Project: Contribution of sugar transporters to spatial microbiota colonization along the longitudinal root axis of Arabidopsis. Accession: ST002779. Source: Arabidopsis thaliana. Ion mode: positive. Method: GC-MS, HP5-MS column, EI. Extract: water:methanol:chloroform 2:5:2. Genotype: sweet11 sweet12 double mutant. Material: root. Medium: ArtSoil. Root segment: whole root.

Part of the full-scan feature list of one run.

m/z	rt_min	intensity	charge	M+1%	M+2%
386.9	13.89	2.0e3	1	40	-
359.0	13.89	1.8e3	-	-	-
252.9	13.89	1.6e3	-	-	-
444.9	13.89	1.6e3	1	34	-
323.0	13.89	1.5e3	-	-	-
295.1	13.89	1.2e4	1	32	21
325.0	13.89	1.1e4	1	37	-
475.0	13.89	9.3e3	1	44	-
459.0	13.89	9.2e3	1	43	-
327.0	13.89	6.8e3	1	35	21
415.0	13.89	6.2e3	1	43	21
489.1	13.89	3.5e3	-	-	-
461.0	13.89	3.3e3	1	46	23
413.0	13.89	3.3e3	1	44	-
477.0	13.89	3.2e3	1	39	26
248.9	13.89	3.1e3	1	26	-
145.0	13.89	2.8e3	-	-	-
490.1	13.89	2.6e3	-	-	-
399.0	13.89	2.5e3	-	-	-
250.9	13.89	2.0e3	-	-	-
162.9	13.89	1.6e3	-	-	-
382.9	13.89	1.6e3	1	38	-
491.1	13.90	1.6e3	1	48	-
246.0	13.92	2.3e3	-	-	-
299.0	13.92	2.1e3	1	34	-
270.0	13.92	1.8e3	-	-	-
305.1	13.92	1.7e3	-	-	-
392.1	13.94	1.9e3	-	-	-
193.0	13.96	3.3e3	-	-	-
370.1	13.96	1.8e3	-	-	-
174.0	13.97	1.6e3	-	-	-
191.1	13.97	1.2e4	1	20	-
205.1	13.97	6.3e3	-	-	-
142.0	13.97	3.1e3	-	-	-
206.1	13.97	2.7e3	-	-	-
157.0	13.99	3.6e3	-	-	-
256.1	13.99	2.7e3	-	-	-
117.0	14.00	5.2e3	-	-	-
292.1	14.00	2.3e3	-	-	-
215.0	14.01	2.9e3	-	-	-
218.0	14.01	2.5e3	-	-	-
145.0	14.01	1.6e3	-	-	-
291.0	14.01	1.6e3	-	-	-
183.0	14.01	1.3e4	-	-	-
133.0	14.01	1.1e4	-	-	-
129.0	14.01	9.5e3	-	-	-
231.1	14.01	7.0e3	-	-	-
333.1	14.01	4.8e3	1	29	23
185.0	14.01	4.1e3	-	-	-
116.0	14.01	2.6e3	-	-	-
190.0	14.01	2.2e3	-	-	-
232.0	14.01	2.0e3	-	-	-
99.0	14.01	1.9e3	-	-	-
245.0	14.01	1.9e3	-	-	-
110.9	14.01	1.9e3	-	-	-
392.1	14.01	1.8e3	-	-	-
331.0	14.01	1.7e3	1	36	-
119.0	14.01	1.6e3	-	-	-
169.0	14.01	1.6e3	-	-	-
257.1	14.01	1.3e4	1	27	28
305.1	14.01	1.2e4	1	34	20
221.1	14.01	9.9e3	1	25	18
217.1	14.01	8.2e3	-	-	-
67.0	14.01	4.8e3	-	-	-
143.0	14.01	4.5e3	-	-	-
229.1	14.01	4.2e3	-	-	-
72.0	14.01	4.2e3	-	-	-
303.1	14.01	3.8e3	-	-	-
115.0	14.01	3.7e3	-	-	-
319.1	14.01	3.6e3	1	33	19
301.1	14.01	3.5e3	-	-	-
163.0	14.01	2.4e3	-	-	-
141.0	14.01	1.7e3	-	-	-
233.0	14.01	1.7e3	-	-	-
304.0	14.01	1.5e3	-	-	-
201.0	14.01	1.5e3	-	-	-
285.0	14.02	5.2e3	1	27	23
189.0	14.02	2.8e3	-	-	-
171.0	14.02	2.4e3	-	-	-
219.0	14.02	1.9e3	-	-	-
243.1	14.07	1.6e3	-	-	-
242.2	14.08	4.0e3	-	-	-
144.0	14.08	2.5e3	-	-	-
160.1	14.08	1.2e4	1	18	-
132.0	14.08	1.1e4	-	-	-
346.2	14.08	4.2e3	1	32	16
116.0	14.08	2.9e3	-	-	-
256.1	14.08	2.5e3	-	-	-
70.0	14.08	1.8e3	-	-	-
81.0	14.08	1.5e3	-	-	-
129.0	14.09	8.9e3	-	-	-
145.0	14.09	7.0e3	-	-	-
262.1	14.09	2.6e3	-	-	-
201.1	14.09	2.5e3	-	-	-
257.2	14.09	2.4e3	-	-	-
95.0	14.09	1.8e3	-	-	-
241.1	14.09	1.6e3	-	-	-
98.0	14.09	1.6e3	-	-	-
154.1	14.09	1.5e3	-	-	-
300.2	14.09	2.0e3	-	-	-
